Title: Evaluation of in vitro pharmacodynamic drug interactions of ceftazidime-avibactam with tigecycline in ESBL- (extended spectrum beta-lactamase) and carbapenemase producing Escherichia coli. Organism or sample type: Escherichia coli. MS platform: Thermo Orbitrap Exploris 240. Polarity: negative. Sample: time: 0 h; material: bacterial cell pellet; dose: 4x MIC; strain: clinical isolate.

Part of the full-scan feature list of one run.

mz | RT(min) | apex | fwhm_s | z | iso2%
445.3541 | 0.71 | 1.7e5 | 3 | - | -
421.3696 | 0.71 | 1.6e5 | 2 | - | -
417.3592 | 0.71 | 1.6e5 | 4 | - | -
400.3436 | 0.71 | 1.5e5 | 4 | - | -
471.4061 | 0.71 | 1.4e5 | 5 | - | -
353.3431 | 0.72 | 9.7e5 | 5 | 1 | -
389.2917 | 0.72 | 6.3e5 | 4 | 1 | -
423.3851 | 0.72 | 6.0e5 | 6 | 1 | -
317.1398 | 0.72 | 5.2e5 | 5 | - | -
320.1620 | 0.72 | 4.4e5 | 5 | - | -
349.2424 | 0.72 | 4.0e5 | 4 | - | -
415.3072 | 0.72 | 3.6e5 | 5 | - | -
437.2407 | 0.72 | 3.5e5 | 11 | - | -
359.3173 | 0.72 | 2.9e5 | 5 | - | -
412.3441 | 0.72 | 2.7e5 | 6 | - | -
247.1706 | 0.72 | 2.4e5 | 3 | - | -
317.2701 | 0.72 | 2.4e5 | 6 | - | -
714.5786 | 0.72 | 2.3e5 | 2 | - | -
375.3122 | 0.72 | 2.3e5 | 5 | - | -
387.3125 | 0.72 | 2.1e5 | 5 | - | -
403.3070 | 0.72 | 2.0e5 | 4 | - | -
401.2914 | 0.72 | 1.8e5 | 6 | - | -
410.3282 | 0.72 | 1.6e5 | 4 | - | -
431.3020 | 0.72 | 1.4e5 | 4 | - | -
248.1658 | 0.73 | 1.9e6 | 4 | 1 | -
221.1549 | 0.73 | 1.0e6 | 6 | - | -
381.3382 | 0.73 | 8.0e5 | 6 | 1 | -
453.3955 | 0.73 | 6.6e5 | 6 | 1 | -
408.2148 | 0.73 | 6.5e5 | 6 | - | -
395.3901 | 0.73 | 5.7e5 | 6 | - | -
417.2513 | 0.73 | 4.5e5 | 4 | - | -
134.8663 | 0.73 | 4.3e5 | 9 | - | -
404.2198 | 0.73 | 4.0e5 | 5 | - | -
295.1666 | 0.73 | 3.5e5 | 3 | - | -
298.1660 | 0.73 | 3.4e5 | 3 | - | -
435.3155 | 0.73 | 3.4e5 | 4 | - | -
136.8633 | 0.73 | 3.1e5 | 6 | - | -
367.2321 | 0.73 | 3.0e5 | 3 | - | -
371.2445 | 0.73 | 2.9e5 | 2 | - | -
246.1502 | 0.73 | 2.9e5 | 5 | - | -
262.1815 | 0.73 | 2.6e5 | 6 | - | -
275.1766 | 0.73 | 2.4e5 | 4 | - | -
419.2842 | 0.73 | 2.3e5 | 2 | - | -
425.4008 | 0.73 | 2.1e5 | 6 | - | -
413.3280 | 0.73 | 1.9e5 | 10 | - | -
347.2265 | 0.73 | 1.8e5 | 4 | - | -
235.1705 | 0.73 | 1.7e5 | 3 | - | -
457.3538 | 0.73 | 1.7e5 | 6 | - | -
429.2864 | 0.73 | 1.4e5 | 3 | - | -
404.2390 | 0.73 | 1.3e5 | 4 | - | -
337.3116 | 0.74 | 1.6e6 | 6 | 1 | -
295.2644 | 0.74 | 1.2e6 | 5 | 1 | -
309.2802 | 0.74 | 1.1e6 | 7 | 1 | -
381.2326 | 0.74 | 9.9e5 | 3 | - | -
171.8321 | 0.74 | 9.8e5 | 3 | - | -
337.2061 | 0.74 | 9.1e5 | 4 | - | -
353.2163 | 0.74 | 9.1e5 | 4 | - | -
225.1499 | 0.74 | 8.0e5 | 4 | - | -
167.1444 | 0.74 | 7.4e5 | 4 | - | -
239.1655 | 0.74 | 6.3e5 | 4 | - | -
240.0595 | 0.74 | 6.2e5 | 4 | - | -
714.4519 | 0.74 | 5.9e5 | 4 | - | -
321.2108 | 0.74 | 5.7e5 | 4 | - | -
787.5130 | 0.74 | 5.5e5 | 3 | - | -
388.2251 | 0.74 | 5.1e5 | 6 | - | -
197.0974 | 0.74 | 3.9e5 | 4 | - | -
387.2761 | 0.74 | 3.8e5 | 4 | - | -
623.5982 | 0.74 | 3.7e5 | 3 | - | -
421.2997 | 0.74 | 3.6e5 | 7 | - | -
373.2603 | 0.74 | 3.3e5 | 6 | - | -
428.3387 | 0.74 | 3.0e5 | 6 | - | -
389.2554 | 0.74 | 2.7e5 | 6 | - | -
219.1756 | 0.74 | 2.5e5 | 5 | - | -
439.3799 | 0.74 | 2.5e5 | 7 | - | -
410.2036 | 0.74 | 2.5e5 | 6 | - | -
403.2710 | 0.74 | 2.4e5 | 9 | - | -
235.1342 | 0.74 | 2.2e5 | 5 | - | -
70.8164 | 0.74 | 1.8e5 | 4 | - | -
581.5518 | 0.74 | 1.8e5 | 4 | - | -
485.2830 | 0.74 | 1.8e5 | 5 | - | -
329.1973 | 0.74 | 1.7e5 | 8 | - | -
403.2894 | 0.74 | 1.4e5 | 4 | - | -
223.0286 | 0.75 | 2.1e6 | 4 | - | -
319.2316 | 0.75 | 2.0e6 | 4 | - | -
410.2223 | 0.75 | 1.7e6 | 3 | 1 | 35
379.2530 | 0.75 | 1.4e6 | 4 | - | -
193.0872 | 0.75 | 1.3e6 | 4 | - | -
249.1499 | 0.75 | 1.1e6 | 4 | - | -
293.1799 | 0.75 | 1.1e6 | 3 | - | -
309.1746 | 0.75 | 1.1e6 | 3 | - | -
658.5167 | 0.75 | 9.8e5 | 5 | - | -
191.1080 | 0.75 | 7.1e5 | 3 | - | -
254.1400 | 0.75 | 6.8e5 | 4 | - | -
659.5197 | 0.75 | 6.8e5 | 4 | - | -
567.5357 | 0.75 | 5.3e5 | 4 | - | -
425.2585 | 0.75 | 5.0e5 | 4 | - | -
341.3064 | 0.75 | 4.8e5 | 6 | - | -
353.2006 | 0.75 | 4.5e5 | 4 | - | -
700.4358 | 0.75 | 4.5e5 | 4 | - | -
345.2289 | 0.75 | 4.2e5 | 7 | - | -
377.2371 | 0.75 | 3.9e5 | 5 | - | -
426.2173 | 0.75 | 3.7e5 | 4 | - | -
359.2810 | 0.75 | 3.5e5 | 5 | - | -
417.2134 | 0.75 | 3.5e5 | 6 | - | -
70.8168 | 0.75 | 3.4e5 | 4 | - | -
565.5205 | 0.75 | 3.2e5 | 4 | - | -
395.3539 | 0.75 | 3.0e5 | 6 | - | -
375.2408 | 0.75 | 2.7e5 | 4 | - | -
397.2274 | 0.75 | 2.7e5 | 3 | - | -
337.2753 | 0.75 | 2.7e5 | 6 | - | -
224.0282 | 0.75 | 2.5e5 | 6 | - | -
343.2859 | 0.75 | 2.4e5 | 5 | - | -
425.3645 | 0.75 | 2.2e5 | 11 | - | -
343.2132 | 0.75 | 2.2e5 | 10 | - | -
401.2550 | 0.75 | 1.6e5 | 5 | - | -
220.1471 | 0.75 | 1.5e5 | 8 | - | -
134.8949 | 0.76 | 1.1e6 | 4 | - | -
353.3067 | 0.76 | 1.0e6 | 6 | 1 | -
120.9014 | 0.76 | 9.0e5 | 9 | - | -
461.2944 | 0.76 | 4.9e5 | 5 | - | -
136.8919 | 0.76 | 4.3e5 | 4 | - | -
365.2374 | 0.76 | 4.2e5 | 4 | - | -
628.4696 | 0.76 | 4.0e5 | 4 | - | -
405.2137 | 0.76 | 4.0e5 | 6 | - | -
303.2333 | 0.76 | 3.7e5 | 6 | - | -
489.3256 | 0.76 | 3.4e5 | 6 | - | -
314.1613 | 0.76 | 3.3e5 | 4 | - | -
327.3182 | 0.76 | 3.2e5 | 6 | - | -
301.2387 | 0.76 | 3.2e5 | 7 | - | -
331.2129 | 0.76 | 3.1e5 | 8 | - | -
656.5005 | 0.76 | 2.9e5 | 5 | - | -
315.2544 | 0.76 | 2.9e5 | 11 | - | -
383.3539 | 0.76 | 2.9e5 | 5 | - | -
333.2652 | 0.76 | 2.8e5 | 7 | - | -
393.2684 | 0.76 | 2.7e5 | 5 | - | -
259.2281 | 0.76 | 2.7e5 | 7 | - | -
329.2703 | 0.76 | 2.6e5 | 4 | - | -
405.2500 | 0.76 | 2.4e5 | 4 | - | -
309.2439 | 0.76 | 2.3e5 | 8 | - | -
630.4851 | 0.77 | 1.2e6 | 4 | 1 | -
351.2214 | 0.77 | 1.1e6 | 4 | 1 | -
539.5048 | 0.77 | 8.2e5 | 4 | 1 | -
355.3224 | 0.77 | 5.3e5 | 6 | 1 | -
537.4892 | 0.77 | 5.2e5 | 3 | - | -
275.2230 | 0.77 | 4.5e5 | 6 | - | -
63.8088 | 0.77 | 3.6e5 | 4 | - | -
349.2057 | 0.77 | 3.6e5 | 3 | - | -
397.3330 | 0.77 | 2.9e5 | 6 | - | -
333.2076 | 0.77 | 2.7e5 | 4 | - | -
357.1926 | 0.77 | 2.5e5 | 9 | - | -
375.2761 | 0.77 | 2.5e5 | 6 | - | -
367.3224 | 0.77 | 2.4e5 | 7 | - | -
469.2845 | 0.77 | 2.1e5 | 6 | - | -
347.1718 | 0.77 | 1.9e5 | 7 | - | -
317.2336 | 0.77 | 1.7e5 | 4 | - | -
367.2863 | 0.77 | 1.7e5 | 7 | - | -
525.4890 | 0.77 | 1.6e5 | 4 | - | -
511.4736 | 0.78 | 5.6e5 | 4 | 1 | -
301.1659 | 0.78 | 5.4e5 | 7 | - | -
325.2752 | 0.78 | 4.9e5 | 6 | - | -
233.0821 | 0.78 | 4.0e5 | 6 | - | -
137.0246 | 0.78 | 3.5e5 | 4 | - | -
361.2238 | 0.78 | 3.4e5 | 8 | - | -
435.2248 | 0.78 | 3.1e5 | 9 | - | -
345.1922 | 0.78 | 3.1e5 | 7 | - | -
509.4579 | 0.78 | 3.0e5 | 7 | - | -
327.2908 | 0.78 | 2.8e5 | 4 | - | -
389.2190 | 0.78 | 2.6e5 | 7 | - | -
333.2288 | 0.78 | 2.1e5 | 7 | - | -
385.2969 | 0.78 | 1.9e5 | 6 | - | -
395.3175 | 0.78 | 1.7e5 | 6 | - | -
447.2607 | 0.78 | 1.7e5 | 6 | - | -
237.1499 | 0.78 | 1.2e5 | 7 | - | -
251.2018 | 0.79 | 5.2e5 | 5 | - | -
195.0777 | 0.79 | 5.2e5 | 3 | - | -
283.1554 | 0.79 | 4.7e5 | 6 | - | -
221.8007 | 0.79 | 4.6e5 | 7 | - | -
776.5488 | 0.79 | 4.2e5 | 5 | - | -
361.1876 | 0.79 | 3.0e5 | 9 | - | -
347.2080 | 0.79 | 2.9e5 | 7 | - | -
217.1811 | 0.79 | 2.7e5 | 4 | - | -
307.2122 | 0.79 | 2.6e5 | 5 | - | -
301.2023 | 0.79 | 2.5e5 | 9 | - | -
315.1452 | 0.79 | 2.2e5 | 6 | - | -
351.2909 | 0.79 | 2.1e5 | 8 | - | -
359.2080 | 0.79 | 2.0e5 | 6 | - | -
433.2447 | 0.79 | 1.8e5 | 5 | - | -
271.1918 | 0.79 | 1.8e5 | 9 | - | -
63.3049 | 0.79 | 1.4e5 | 3 | - | -
199.0170 | 0.80 | 2.2e6 | 6 | - | -
60.0174 | 0.80 | 2.0e6 | 3 | - | -
79.9438 | 0.80 | 1.4e6 | 2 | - | -
743.4867 | 0.80 | 1.0e6 | 7 | 1 | -
761.5330 | 0.80 | 7.0e5 | 6 | 1 | -
313.2750 | 0.80 | 5.0e5 | 4 | - | -
149.0610 | 0.80 | 3.5e5 | 3 | - | -
375.2032 | 0.80 | 2.8e5 | 7 | - | -
411.3487 | 0.80 | 2.8e5 | 4 | - | -
325.2387 | 0.80 | 2.7e5 | 6 | - | -
247.1704 | 0.80 | 2.6e5 | 4 | - | -
333.1922 | 0.80 | 2.2e5 | 6 | - | -
759.4817 | 0.80 | 2.0e5 | 5 | - | -
359.2444 | 0.80 | 2.0e5 | 8 | - | -
182.0824 | 0.80 | 1.1e5 | 3 | - | -
277.1845 | 0.81 | 1.3e6 | 5 | - | -
771.5177 | 0.81 | 1.1e6 | 6 | 1 | -
211.1705 | 0.81 | 9.2e5 | 6 | 1 | -
731.4866 | 0.81 | 7.2e5 | 5 | 1 | -
759.5177 | 0.81 | 7.1e5 | 6 | 1 | -
201.0140 | 0.81 | 6.3e5 | 4 | - | -
249.1862 | 0.81 | 5.7e5 | 4 | - | -
303.1815 | 0.81 | 3.3e5 | 8 | - | -
353.2703 | 0.81 | 2.5e5 | 4 | - | -
769.5023 | 0.81 | 2.4e5 | 6 | - | -
267.1603 | 0.81 | 1.9e5 | 8 | - | -
719.7459 | 0.81 | 1.7e5 | 3 | - | -
741.4707 | 0.81 | 1.7e5 | 5 | - | -
483.4423 | 0.81 | 1.6e5 | 4 | - | -
79.7197 | 0.81 | 1.5e5 | 2 | - | -
299.2593 | 0.82 | 1.3e6 | 5 | 1 | -
83.0584 | 0.82 | 8.7e5 | 4 | - | -
283.2282 | 0.82 | 6.6e5 | 6 | 1 | -
295.2280 | 0.82 | 6.1e5 | 7 | 1 | -
80.0553 | 0.82 | 5.4e5 | 5 | - | -
83.1699 | 0.82 | 3.0e5 | 5 | - | -
85.9491 | 0.82 | 2.9e5 | 6 | - | -
715.4553 | 0.82 | 2.9e5 | 8 | - | -
261.1498 | 0.82 | 2.9e5 | 3 | - | -
82.9460 | 0.82 | 2.6e5 | 4 | - | -
299.2230 | 0.82 | 2.5e5 | 5 | - | -
369.3017 | 0.82 | 2.2e5 | 9 | - | -
341.2703 | 0.82 | 1.9e5 | 9 | - | -
305.1761 | 0.82 | 1.9e5 | 3 | - | -
574.4230 | 0.82 | 1.5e5 | 3 | - | -
788.5151 | 0.82 | 1.5e5 | 5 | - | -
180.9569 | 0.82 | 1.3e5 | 3 | - | -
665.4398 | 0.83 | 2.2e6 | 5 | 1 | 8
79.9438 | 0.83 | 2.1e6 | 3 | - | -
761.4973 | 0.83 | 1.8e6 | 4 | 1 | -
239.1291 | 0.83 | 1.8e6 | 4 | 1 | -
789.5285 | 0.83 | 1.7e6 | 5 | 1 | 10
82.8345 | 0.83 | 7.7e5 | 5 | - | -
663.4241 | 0.83 | 6.9e5 | 4 | 1 | -
705.4706 | 0.83 | 6.2e5 | 4 | 1 | -
313.2388 | 0.83 | 4.9e5 | 4 | - | -
285.2437 | 0.83 | 4.4e5 | 4 | - | -
689.4399 | 0.83 | 3.6e5 | 6 | - | -
223.1705 | 0.83 | 3.3e5 | 4 | - | -
707.4870 | 0.83 | 3.3e5 | 4 | - | -
285.1345 | 0.83 | 2.7e5 | 5 | - | -
329.2337 | 0.83 | 2.3e5 | 11 | - | -
637.4088 | 0.83 | 2.2e5 | 2 | - | -
327.2544 | 0.83 | 2.1e5 | 7 | - | -
273.1346 | 0.83 | 1.9e5 | 6 | - | -
421.2452 | 0.83 | 1.9e5 | 9 | - | -
293.2125 | 0.83 | 1.6e5 | 6 | - | -
271.2281 | 0.84 | 1.8e6 | 3 | 1 | -
763.5130 | 0.84 | 1.6e6 | 5 | 1 | 9
735.4816 | 0.84 | 1.3e6 | 5 | 1 | -
195.1392 | 0.84 | 5.6e5 | 4 | - | -
253.1812 | 0.84 | 4.9e5 | 4 | - | -
247.1917 | 0.84 | 4.0e5 | 3 | - | -
223.1342 | 0.84 | 3.9e5 | 9 | - | -
289.1659 | 0.84 | 3.7e5 | 4 | - | -
311.2232 | 0.84 | 3.6e5 | 6 | - | -
297.1709 | 0.84 | 3.4e5 | 3 | - | -
733.4670 | 0.84 | 3.1e5 | 5 | 1 | -
195.1028 | 0.84 | 3.0e5 | 4 | - | -
257.1760 | 0.84 | 2.3e5 | 5 | - | -
251.1291 | 0.84 | 2.2e5 | 5 | - | -
313.2023 | 0.84 | 2.2e5 | 6 | - | -
707.4501 | 0.84 | 2.1e5 | 3 | - | -
319.1764 | 0.84 | 2.1e5 | 6 | - | -
137.0610 | 0.84 | 2.1e5 | 4 | - | -
335.1715 | 0.84 | 2.0e5 | 4 | - | -
245.1760 | 0.84 | 2.0e5 | 4 | - | -
207.1392 | 0.84 | 1.8e5 | 4 | - | -
363.2395 | 0.84 | 1.8e5 | 4 | - | -
297.2073 | 0.84 | 1.7e5 | 4 | - | -
68.0143 | 0.84 | 1.6e5 | 10 | - | -
319.2127 | 0.84 | 1.3e5 | 2 | - | -
247.1553 | 0.84 | 1.2e5 | 3 | - | -
127.0767 | 0.84 | 1.1e5 | 4 | - | -
155.0716 | 0.85 | 1.6e6 | 4 | 1 | -
106.0412 | 0.85 | 1.3e6 | 2 | - | -
113.0609 | 0.85 | 1.2e6 | 5 | - | -
311.1867 | 0.85 | 9.4e5 | 2 | - | -
305.1608 | 0.85 | 7.9e5 | 4 | - | -
183.1392 | 0.85 | 7.8e5 | 4 | - | -
277.1446 | 0.85 | 6.6e5 | 2 | - | -
321.1557 | 0.85 | 6.3e5 | 3 | - | -
99.0453 | 0.85 | 6.2e5 | 6 | - | -
379.1981 | 0.85 | 5.9e5 | 3 | - | -
257.2124 | 0.85 | 5.9e5 | 2 | - | -
363.2030 | 0.85 | 5.0e5 | 5 | - | -
224.1659 | 0.85 | 4.6e5 | 3 | - | -
283.1918 | 0.85 | 4.3e5 | 4 | - | -
223.7987 | 0.85 | 4.2e5 | 7 | - | -
267.1967 | 0.85 | 4.0e5 | 4 | - | -
317.1608 | 0.85 | 3.8e5 | 5 | - | -
321.1922 | 0.85 | 3.3e5 | 4 | - | -
97.0660 | 0.85 | 3.1e5 | 2 | - | -
225.7961 | 0.85 | 3.1e5 | 4 | - | -
259.1553 | 0.85 | 3.1e5 | 3 | - | -
287.1866 | 0.85 | 2.8e5 | 9 | - | -
95.0503 | 0.85 | 2.4e5 | 4 | - | -
257.1398 | 0.85 | 2.2e5 | 4 | - | -
243.1240 | 0.85 | 2.1e5 | 6 | - | -
275.1504 | 0.85 | 2.0e5 | 3 | - | -
111.0453 | 0.85 | 1.9e5 | 5 | - | -
87.0088 | 0.85 | 1.9e5 | 4 | - | -
303.1452 | 0.85 | 1.8e5 | 7 | - | -
331.1770 | 0.85 | 1.8e5 | 6 | - | -
211.0978 | 0.85 | 1.6e5 | 6 | - | -
327.2181 | 0.85 | 1.2e5 | 6 | - | -
259.1188 | 0.85 | 1.1e5 | 4 | - | -
309.1709 | 0.86 | 1.5e6 | 2 | 1 | -
241.1811 | 0.86 | 1.2e6 | 3 | - | -
241.1084 | 0.86 | 9.5e5 | 3 | - | -
243.1968 | 0.86 | 8.0e5 | 3 | - | -
169.1236 | 0.86 | 7.9e5 | 2 | - | -
269.1397 | 0.86 | 7.5e5 | 4 | - | -
227.1655 | 0.86 | 7.2e5 | 3 | - | -
236.1056 | 0.86 | 4.9e5 | 2 | - | -
229.1811 | 0.86 | 3.6e5 | 2 | - | -
229.1447 | 0.86 | 3.4e5 | 4 | - | -
333.1559 | 0.86 | 3.3e5 | 4 | - | -
227.1291 | 0.86 | 3.1e5 | 9 | - | -
298.0249 | 0.86 | 3.1e5 | 2 | - | -
243.1604 | 0.86 | 2.0e5 | 4 | - | -
291.1453 | 0.86 | 1.9e5 | 3 | - | -
305.1971 | 0.86 | 1.9e5 | 7 | - | -
281.1760 | 0.86 | 1.7e5 | 2 | - | -
245.1397 | 0.86 | 1.6e5 | 7 | - | -
738.5058 | 0.86 | 1.2e5 | 2 | - | -
213.1498 | 0.87 | 1.3e6 | 3 | - | -
509.2888 | 0.87 | 1.1e6 | 3 | 1 | -
76.4998 | 0.87 | 7.1e5 | 2 | - | -
500.6578 | 0.87 | 3.7e5 | 2 | - | -
241.1448 | 0.87 | 3.5e5 | 4 | - | -
215.1654 | 0.87 | 2.7e5 | 3 | - | -
740.5234 | 0.87 | 2.7e5 | 9 | 1 | -
201.1499 | 0.87 | 1.9e5 | 2 | - | -
143.1080 | 0.88 | 1.6e6 | 2 | - | -
242.1764 | 0.88 | 1.1e6 | 2 | - | -
249.1134 | 0.88 | 1.1e6 | 2 | - | -
481.2577 | 0.88 | 1.0e6 | 2 | 1 | -
209.1549 | 0.88 | 8.7e5 | 3 | - | -
275.1403 | 0.88 | 8.1e5 | 2 | 1 | -
520.3047 | 0.88 | 6.8e5 | 2 | - | -
483.2733 | 0.88 | 6.0e5 | 2 | - | -
342.2403 | 0.88 | 5.8e5 | 8 | - | -
155.1080 | 0.88 | 5.1e5 | 3 | - | -
177.0923 | 0.88 | 4.7e5 | 3 | - | -
728.5233 | 0.88 | 4.5e5 | 9 | - | -
201.1135 | 0.88 | 4.3e5 | 2 | - | -
199.1342 | 0.88 | 3.2e5 | 3 | - | -
263.1289 | 0.88 | 2.5e5 | 2 | - | -
79.6145 | 0.88 | 2.2e5 | 2 | - | -
261.1248 | 0.88 | 1.6e5 | 2 | - | -
186.1138 | 0.88 | 1.5e5 | 6 | - | -
215.1291 | 0.88 | 1.4e5 | 2 | - | -
313.1773 | 0.88 | 1.4e5 | 2 | - | -
200.9997 | 0.88 | 1.3e5 | 2 | - | -
319.1302 | 0.88 | 1.0e5 | 6 | - | -
172.1062 | 0.88 | 9.3e4 | 4 | - | -
632.4296 | 0.89 | 9.5e5 | 5 | 1 | -
730.5028 | 0.89 | 5.3e5 | 7 | 1 | -
700.4920 | 0.89 | 4.3e5 | 9 | 1 | -
674.4764 | 0.89 | 3.9e5 | 7 | 1 | -
758.5337 | 0.89 | 3.0e5 | 7 | 1 | -
169.0985 | 0.89 | 2.5e5 | 11 | - | -
165.0228 | 0.89 | 2.5e5 | 9 | - | -
684.4606 | 0.89 | 2.1e5 | 5 | 1 | -
313.0998 | 0.89 | 2.1e5 | 7 | - | -
730.5389 | 0.89 | 2.1e5 | 9 | - | -
606.4139 | 0.89 | 2.1e5 | 5 | 1 | -
121.0297 | 0.89 | 2.0e5 | 21 | - | -
125.9004 | 0.89 | 1.3e5 | 5 | - | -
306.0767 | 0.89 | 1.3e5 | 6 | - | -
739.5105 | 0.89 | 9.9e4 | 2 | - | -
634.4454 | 0.90 | 1.4e6 | 7 | 1 | 12
76.5000 | 0.90 | 1.2e6 | 6 | - | -
712.4922 | 0.90 | 5.2e5 | 8 | 1 | -
704.4870 | 0.90 | 4.9e5 | 6 | 1 | -
691.5112 | 0.90 | 4.1e5 | 9 | 1 | -
76.6114 | 0.90 | 3.8e5 | 7 | - | -
676.4927 | 0.90 | 2.2e5 | 9 | 1 | -
710.4761 | 0.90 | 2.1e5 | 6 | - | -
76.2760 | 0.90 | 1.8e5 | 7 | - | -
676.4558 | 0.90 | 1.7e5 | 3 | - | -
73.3854 | 0.90 | 1.3e5 | 6 | - | -
648.4608 | 0.90 | 1.0e5 | 6 | - | -
79.7261 | 0.90 | 1.0e5 | 7 | - | -
133.9919 | 0.90 | 9.4e4 | 14 | - | -
79.3906 | 0.91 | 3.5e5 | 8 | - | -
658.4451 | 0.91 | 3.2e5 | 7 | 1 | -
732.5182 | 0.91 | 2.9e5 | 7 | 1 | -
729.5264 | 0.91 | 2.3e5 | 8 | - | -
73.6093 | 0.91 | 1.1e5 | 6 | - | -
